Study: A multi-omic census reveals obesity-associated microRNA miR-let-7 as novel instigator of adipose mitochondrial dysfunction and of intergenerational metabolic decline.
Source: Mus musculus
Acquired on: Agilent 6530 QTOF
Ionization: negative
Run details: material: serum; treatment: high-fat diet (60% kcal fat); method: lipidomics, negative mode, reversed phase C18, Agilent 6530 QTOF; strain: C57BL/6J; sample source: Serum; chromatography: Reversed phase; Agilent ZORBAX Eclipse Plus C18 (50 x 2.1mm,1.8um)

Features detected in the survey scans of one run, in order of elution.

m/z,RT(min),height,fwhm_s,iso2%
356.970,9.24,1.4e3,55,-
520.968,9.24,1.3e3,11,-
723.706,9.24,1.3e3,9,-
806.996,9.24,1.2e3,63,-
284.994,9.24,1.2e3,8,-
785.701,9.24,1.1e3,10,-
265.151,9.25,3.1e3,78,-
836.698,9.25,1.8e3,10,-
383.176,9.25,1.3e3,15,-
783.726,9.26,1.7e3,10,-
240.983,9.26,1.5e3,44,-
238.999,9.26,1.3e3,5,-
159.116,9.26,1.2e3,14,-
466.312,9.26,1.2e3,59,-
784.710,9.26,1.1e3,7,-
722.704,9.26,2.4e3,10,-
808.738,9.26,1.8e3,9,-
277.190,9.26,1.6e3,5,-
520.973,9.26,1.3e3,3,-
325.185,9.26,1.3e3,6,-
430.159,9.26,1.2e3,32,-
198.979,9.26,1.2e3,13,-
297.085,9.27,1.5e3,6,-
233.034,9.27,1.3e3,16,-
387.191,9.28,1.4e3,3,-
225.020,9.28,1.4e3,2,-
134.050,9.28,1.3e3,87,-
303.004,9.28,1.2e3,105,-
285.029,9.28,1.2e3,6,-
217.127,9.29,2.6e3,3,-
160.063,9.29,1.2e3,15,-
283.036,9.30,2.7e3,10,-
101.008,9.30,2.3e3,4,-
269.092,9.30,2.0e3,4,-
353.207,9.30,1.7e3,55,-
340.129,9.30,1.6e3,34,-
489.292,9.30,1.2e3,4,-
195.083,9.31,1.3e3,6,-
449.003,9.31,2.5e3,63,-
269.251,9.31,1.2e3,12,-
